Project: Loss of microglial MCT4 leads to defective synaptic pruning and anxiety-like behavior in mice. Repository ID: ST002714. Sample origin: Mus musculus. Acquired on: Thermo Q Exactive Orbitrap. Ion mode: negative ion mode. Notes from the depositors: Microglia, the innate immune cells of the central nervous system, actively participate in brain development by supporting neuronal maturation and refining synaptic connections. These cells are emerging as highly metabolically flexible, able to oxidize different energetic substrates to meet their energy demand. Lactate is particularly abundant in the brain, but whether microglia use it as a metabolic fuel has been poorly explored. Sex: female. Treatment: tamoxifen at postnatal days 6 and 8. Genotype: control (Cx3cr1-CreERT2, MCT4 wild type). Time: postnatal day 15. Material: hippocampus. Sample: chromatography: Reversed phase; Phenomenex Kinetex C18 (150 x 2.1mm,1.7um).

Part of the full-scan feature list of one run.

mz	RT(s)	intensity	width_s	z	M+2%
173.008	42	3.3e6	2	1	1
129.018	42	3.2e6	2	1	1
99.007	42	3.2e6	2	1	-
180.065	42	2.4e6	1	-	-
111.007	42	2.1e6	2	1	-
243.062	42	2.1e6	1	1	-
112.986	42	1.6e6	2	1	-
226.996	42	1.4e6	2	1	31
71.012	42	1.3e6	2	1	-
116.070	42	1.2e6	2	1	-
316.034	42	8.4e5	2	1	4
121.028	42	8.0e5	2	1	-
111.018	42	8.0e5	2	1	-
85.028	42	6.9e5	2	1	-
145.013	42	5.2e5	2	1	-
219.014	42	5.1e5	2	1	-
242.078	42	5.0e5	2	1	-
304.078	42	5.0e5	2	1	-
233.029	42	4.7e5	2	1	-
347.025	42	4.3e5	1	1	-
83.012	42	3.7e5	1	-	-
365.035	42	3.4e5	1	1	-
270.986	42	3.3e5	2	1	-
392.087	42	3.2e5	1	1	-
237.025	42	3.1e5	2	-	-
101.023	42	2.2e5	2	-	-
441.089	42	2.1e5	1	-	-
383.046	42	1.8e5	1	-	-
322.088	42	1.7e5	2	-	-
282.084	42	1.7e5	1	-	-
398.142	42	1.7e5	1	-	-
144.963	42	1.7e5	1	-	-
368.076	42	1.6e5	1	-	-
289.067	42	1.6e5	1	-	-
190.053	42	1.4e5	1	-	-
288.996	42	1.2e5	2	-	-
535.153	42	1.2e5	1	-	-
365.049	42	1.1e5	2	-	-
303.083	42	1.1e5	2	-	-
131.070	42	1.1e5	2	-	-
136.027	42	1.0e5	2	-	-
130.086	42	1.4e6	3	1	-
89.023	42	1.3e6	5	-	-
205.034	42	2.1e5	3	-	-
78.957	42	4.5e5	4	-	-
140.010	43	8.9e5	5	-	-
71.012	43	4.3e5	2	-	-
116.927	43	6.5e5	6	-	-
94.979	43	6.2e5	4	-	-
134.893	43	2.7e5	3	-	-
96.968	44	1.6e6	2	-	-
152.043	44	1.2e5	3	-	-
162.959	44	1.9e5	2	-	-
100.984	44	1.5e5	2	-	-
178.933	44	1.1e5	2	-	-
145.097	45	5.9e5	5	1	-
206.928	45	1.7e5	2	-	-
218.949	45	1.5e5	2	-	-
190.954	45	1.5e5	2	-	-
84.989	45	5.6e5	3	-	-
234.923	45	2.4e5	2	-	-
128.979	45	1.7e5	3	-	-
152.977	45	1.5e5	2	-	-
166.992	45	1.4e5	4	-	-
248.939	45	1.4e5	2	-	-
250.897	45	1.4e5	2	-	-
141.015	46	6.1e6	2	-	-
112.984	46	3.0e6	6	1	-
99.005	46	5.6e5	5	-	-
213.085	46	1.2e5	4	1	-
181.008	46	1.2e5	4	-	-
292.965	47	2.5e5	3	1	26
194.988	47	2.0e5	4	-	-
291.007	47	1.8e5	3	1	-
278.950	47	1.3e5	4	-	-
276.991	47	1.2e5	3	-	-
374.968	47	1.2e5	3	-	-
362.947	47	1.1e5	4	-	-
376.927	47	1.1e5	4	-	-
141.015	47	9.9e6	3	1	1
127.000	47	7.0e6	4	1	1
223.019	47	4.3e5	3	1	-
306.981	47	3.6e5	3	1	6
209.003	47	3.6e5	3	1	-
224.978	47	3.5e5	3	1	8
114.979	47	2.4e5	7	-	-
404.958	47	2.3e5	3	1	15
210.962	47	1.7e5	4	-	-
388.984	47	1.4e5	3	-	-
305.023	47	1.4e5	2	-	-
156.990	47	5.2e6	3	1	8
142.974	47	3.4e6	5	1	8
238.993	47	4.0e5	3	1	6
320.997	47	3.1e5	3	1	6
390.942	47	1.8e5	3	1	42
418.974	47	1.7e5	3	1	14
322.955	48	3.7e5	3	1	14
336.971	48	3.6e5	3	1	15
420.932	48	2.3e5	3	1	23
308.939	48	2.2e5	4	1	18
